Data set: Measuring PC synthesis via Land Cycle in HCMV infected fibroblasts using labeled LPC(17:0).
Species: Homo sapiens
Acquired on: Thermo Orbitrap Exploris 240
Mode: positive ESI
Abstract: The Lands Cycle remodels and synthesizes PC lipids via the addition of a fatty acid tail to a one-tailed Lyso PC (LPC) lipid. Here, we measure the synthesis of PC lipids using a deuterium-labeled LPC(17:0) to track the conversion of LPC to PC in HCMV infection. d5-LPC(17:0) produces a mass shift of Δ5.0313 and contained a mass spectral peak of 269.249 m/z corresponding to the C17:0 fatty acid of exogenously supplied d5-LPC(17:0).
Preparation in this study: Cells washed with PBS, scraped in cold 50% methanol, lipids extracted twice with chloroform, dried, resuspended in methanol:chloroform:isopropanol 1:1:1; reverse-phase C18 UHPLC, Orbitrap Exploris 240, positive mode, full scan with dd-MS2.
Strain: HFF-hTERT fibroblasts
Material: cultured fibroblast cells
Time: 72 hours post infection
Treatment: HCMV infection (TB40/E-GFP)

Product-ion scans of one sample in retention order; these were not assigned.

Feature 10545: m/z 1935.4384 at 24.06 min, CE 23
228.966/1000
996.417/245
397.796/204
163.086/165

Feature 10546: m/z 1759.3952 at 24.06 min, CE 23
584.613/1000
272.393/960
324.077/959
624.373/958
653.065/915
594.198/892
172.048/852
206.393/835
200.351/833
171.032/827
157.438/805
231.462/738
185.124/729
192.319/684

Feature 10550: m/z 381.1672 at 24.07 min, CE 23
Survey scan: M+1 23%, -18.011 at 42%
381.167/1000
228.971/130
228.959/94
107.003/68
84.873/65
271.109/64

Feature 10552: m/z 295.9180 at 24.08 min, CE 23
202.089/1000
288.134/668
133.985/543
117.031/491
55.968/474

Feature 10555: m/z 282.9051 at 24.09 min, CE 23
236.979/1000
57.991/835
255.716/819

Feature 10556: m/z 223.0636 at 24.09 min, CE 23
223.063/1000
145.177/238
60.962/228
205.258/210

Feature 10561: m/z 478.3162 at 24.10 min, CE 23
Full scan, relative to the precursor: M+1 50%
202.089/1000
250.721/730
194.969/667
458.684/635
476.063/623
303.817/604
472.790/602
74.004/560

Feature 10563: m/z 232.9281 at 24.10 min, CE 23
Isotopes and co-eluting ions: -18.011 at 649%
185.793/1000
64.957/930
69.005/866

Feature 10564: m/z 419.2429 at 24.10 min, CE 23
202.089/1000
65.167/626
208.823/604
60.616/567
71.636/534
156.755/523
61.782/508
96.997/486

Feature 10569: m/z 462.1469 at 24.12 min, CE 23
202.089/1000
228.963/910
349.275/660
324.653/569
399.279/562
110.876/558
227.958/546
52.036/524
72.004/516
320.714/501
54.988/496
122.155/492
287.942/480
68.894/455

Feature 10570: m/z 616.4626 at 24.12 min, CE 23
366.945/1000
585.243/921
361.810/917
413.207/860
543.244/780
108.888/748
585.072/679

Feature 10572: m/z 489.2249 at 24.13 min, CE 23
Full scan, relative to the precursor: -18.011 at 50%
489.225/1000
228.972/72
118.919/58
470.895/57
57.942/51
186.834/49
55.073/49

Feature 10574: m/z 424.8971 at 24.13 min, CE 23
228.969/1000
174.978/197
209.197/180
225.164/179
271.918/164
155.151/160
135.011/151

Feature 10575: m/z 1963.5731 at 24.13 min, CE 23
228.959/1000
228.974/615
202.089/545
940.766/365
778.655/351
303.846/344
373.427/339
154.151/338
417.138/305
921.834/297
1246.834/291
316.356/280
904.777/273

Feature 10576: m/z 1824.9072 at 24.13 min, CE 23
202.089/1000
938.269/698
952.057/626
540.402/616
186.749/560

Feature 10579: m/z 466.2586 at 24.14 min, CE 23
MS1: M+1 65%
88.978/1000
153.935/894
256.272/893
228.968/865
312.018/864
336.998/804

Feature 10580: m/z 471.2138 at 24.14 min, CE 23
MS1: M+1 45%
471.216/1000
228.964/395
202.089/297
330.217/168
155.973/166
96.097/155
53.990/153

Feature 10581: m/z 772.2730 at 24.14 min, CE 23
228.966/1000
202.089/254
639.712/203
521.356/185
666.629/181
214.885/166
102.086/159
207.236/151

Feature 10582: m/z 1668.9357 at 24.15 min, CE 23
202.089/1000
1152.180/674
993.210/583
211.124/559
450.347/541
525.207/525
348.936/519
367.687/507
172.205/500
237.560/462

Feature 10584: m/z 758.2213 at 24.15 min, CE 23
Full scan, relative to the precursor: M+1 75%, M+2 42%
299.062/1000
429.088/957
503.108/588
281.052/561
355.070/538
359.028/519
415.036/480
221.085/252
239.095/247
167.056/162
225.043/106
341.020/103
295.105/103
80.948/92
88.978/84
149.045/83
326.947/80
652.803/77
584.147/77
243.305/72
326.183/72
227.101/70

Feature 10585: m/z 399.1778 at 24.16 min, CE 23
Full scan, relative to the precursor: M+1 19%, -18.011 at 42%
399.178/1000
355.280/24
122.958/22
210.837/22

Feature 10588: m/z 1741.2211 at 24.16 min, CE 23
1654.332/1000
356.756/894
917.242/787
234.839/769
203.818/711
175.970/670
189.707/652

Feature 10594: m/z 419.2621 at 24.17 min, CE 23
214.939/1000
66.013/902
295.043/887
62.890/884
353.755/833

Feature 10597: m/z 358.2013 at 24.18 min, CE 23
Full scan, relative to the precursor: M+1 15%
358.201/1000
61.889/859

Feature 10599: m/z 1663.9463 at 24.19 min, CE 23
202.089/1000
228.968/952
188.087/669
246.104/622
556.782/611
1421.390/605
690.438/594
350.919/581
215.116/563
309.255/537
1176.945/511
352.674/500
175.911/492
153.820/489
306.638/469
155.496/458

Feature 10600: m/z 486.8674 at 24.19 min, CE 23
175.220/1000
228.807/967
55.036/933
460.950/891
223.119/883
243.748/863

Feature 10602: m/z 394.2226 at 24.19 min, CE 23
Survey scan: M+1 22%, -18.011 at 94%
228.963/1000
67.953/632
94.930/537
98.103/534
63.019/499

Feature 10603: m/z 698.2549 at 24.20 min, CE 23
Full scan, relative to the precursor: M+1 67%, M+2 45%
369.122/1000
228.963/948
172.034/858
430.670/829
272.719/815
326.710/741
120.004/692

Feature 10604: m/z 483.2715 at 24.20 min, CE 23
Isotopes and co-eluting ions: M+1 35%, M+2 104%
139.242/1000
128.581/949
62.880/938
89.463/909
471.587/887
139.159/867
353.419/863
114.825/851
52.011/802

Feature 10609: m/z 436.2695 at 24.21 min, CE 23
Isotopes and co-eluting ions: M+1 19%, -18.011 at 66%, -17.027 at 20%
72.935/1000
170.086/994
51.015/957
270.208/935

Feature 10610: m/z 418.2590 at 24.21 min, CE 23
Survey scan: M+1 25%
228.964/1000
202.089/401
342.701/264
317.789/251
59.992/250
251.885/219

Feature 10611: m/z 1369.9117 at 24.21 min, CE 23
1056.485/1000
1350.822/797
604.237/768
166.871/756
838.735/756
584.581/737
506.066/728
219.747/719

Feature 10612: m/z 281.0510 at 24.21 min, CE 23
281.051/1000
205.154/321
55.991/315
55.893/301

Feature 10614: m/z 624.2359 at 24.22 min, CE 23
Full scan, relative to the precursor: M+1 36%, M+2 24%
572.367/1000
140.917/884
259.095/852
118.947/828
113.965/826

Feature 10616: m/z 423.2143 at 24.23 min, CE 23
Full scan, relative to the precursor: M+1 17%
423.214/1000
202.089/112
228.964/76
321.089/75
392.089/71
84.097/69

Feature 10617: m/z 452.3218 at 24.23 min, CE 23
228.959/1000
228.974/713
316.742/367
112.852/340
387.871/323
354.327/317
239.236/314

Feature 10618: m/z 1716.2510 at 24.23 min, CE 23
202.089/1000
1619.487/636
329.876/630
893.823/623
1031.623/608
241.146/590
214.066/586
158.089/583
809.306/577
181.730/575
810.045/570
680.259/536
220.004/535
789.749/525
566.509/503
331.076/499
317.457/479

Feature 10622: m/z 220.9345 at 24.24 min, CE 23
90.977/1000
202.089/642
113.913/334
70.104/317
65.026/313
190.924/307

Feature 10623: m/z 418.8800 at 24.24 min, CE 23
335.379/1000
75.099/797
258.965/774
412.051/733
356.900/732
118.015/729
261.076/716
50.005/710
104.042/703
385.425/679
171.016/667
359.075/658
386.217/657
338.878/655

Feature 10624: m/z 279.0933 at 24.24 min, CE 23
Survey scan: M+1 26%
279.093/1000
202.078/376
203.082/84
166.901/71
183.197/62
84.109/56
99.066/55
169.827/55
72.099/54
153.993/54
